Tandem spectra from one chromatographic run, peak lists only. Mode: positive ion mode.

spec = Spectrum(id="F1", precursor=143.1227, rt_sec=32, x=[85.067,85.089,86.060,86.095,97.968,97.990,98.040,113.084,113.956,115.978,125.114,143.122], intensity=[20,35,44,32,83,21,32,32,20,24,33,100])

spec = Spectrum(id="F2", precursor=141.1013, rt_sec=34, x=[82.064,86.058,90.947,97.966,110.073,113.058,115.015,115.983,123.052,123.090,127.941,131.975,136.953,139.045], intensity=[22,70,29,29,29,23,21,28,25,100,19,26,19,27])

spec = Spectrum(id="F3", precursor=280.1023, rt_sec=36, x=[84.043,100.079,104.054,130.051,131.014,133.032,149.021,150.058,171.152,209.073,233.133,260.151,261.151,280.101], intensity=[15,12,34,15,9,24,9,100,12,8,8,9,12,20])

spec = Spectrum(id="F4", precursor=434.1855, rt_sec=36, x=[127.089,169.097,187.074,204.114,214.104,241.173,257.200,282.101,289.165,306.129,387.125,417.169,432.218,434.185], intensity=[10,8,5,9,6,7,14,5,8,13,6,11,6,100])

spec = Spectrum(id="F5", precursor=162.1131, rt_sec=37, x=[84.045,84.079,85.027,86.096,102.053,105.034,115.003,115.908,116.105,119.104,120.979,144.039,162.111], intensity=[13,4,5,6,41,4,5,7,55,8,6,8,100])

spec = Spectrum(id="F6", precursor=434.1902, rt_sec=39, x=[169.096,180.151,201.064,222.158,235.051,240.177,249.179,257.190,281.143,306.134,333.144,351.121,392.187,434.191], intensity=[16,3,4,4,6,5,3,4,3,3,3,3,6,100])

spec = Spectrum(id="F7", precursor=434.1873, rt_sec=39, x=[127.033,127.086,149.067,169.095,183.110,199.121,201.069,248.082,306.126,323.160,392.183,416.182,417.179,434.189], intensity=[4,12,4,7,9,4,12,4,5,9,9,4,5,100])

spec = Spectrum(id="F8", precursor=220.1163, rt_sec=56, x=[90.055,118.067,119.073,132.100,173.128,176.071,176.107,191.006,191.930,193.043,202.088,202.109,218.107,220.115], intensity=[6,8,9,15,9,7,100,10,6,7,6,15,6,24])

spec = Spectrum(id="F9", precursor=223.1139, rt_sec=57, x=[103.054,105.072,117.068,118.042,119.075,130.064,131.083,134.098,143.073,158.098,159.098,172.115,176.106,177.110], intensity=[2,2,4,2,10,7,2,3,4,20,3,2,100,14])

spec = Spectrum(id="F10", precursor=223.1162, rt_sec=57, x=[117.067,118.065,119.074,120.078,130.063,143.073,158.095,172.112,176.107,177.112,200.972], intensity=[2,5,10,4,4,3,17,4,100,13,2])

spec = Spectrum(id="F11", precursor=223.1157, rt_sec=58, x=[103.057,118.066,119.049,119.072,129.070,158.095,176.107,177.111,223.116], intensity=[2,3,2,16,3,13,100,12,3])

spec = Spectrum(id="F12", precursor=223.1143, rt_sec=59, x=[103.053,118.064,119.073,120.081,132.082,143.074,149.059,156.079,158.097,172.113,176.107,177.111,223.115], intensity=[2,4,10,2,4,2,2,2,15,3,100,13,5])

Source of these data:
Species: Homo sapiens
MS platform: maXis impact HD
Extract: 90% ethanol-water
Method: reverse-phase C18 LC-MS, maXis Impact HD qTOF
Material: stool (fecal swab)
Dataset: American Gut Phase 1 - Metabolomics
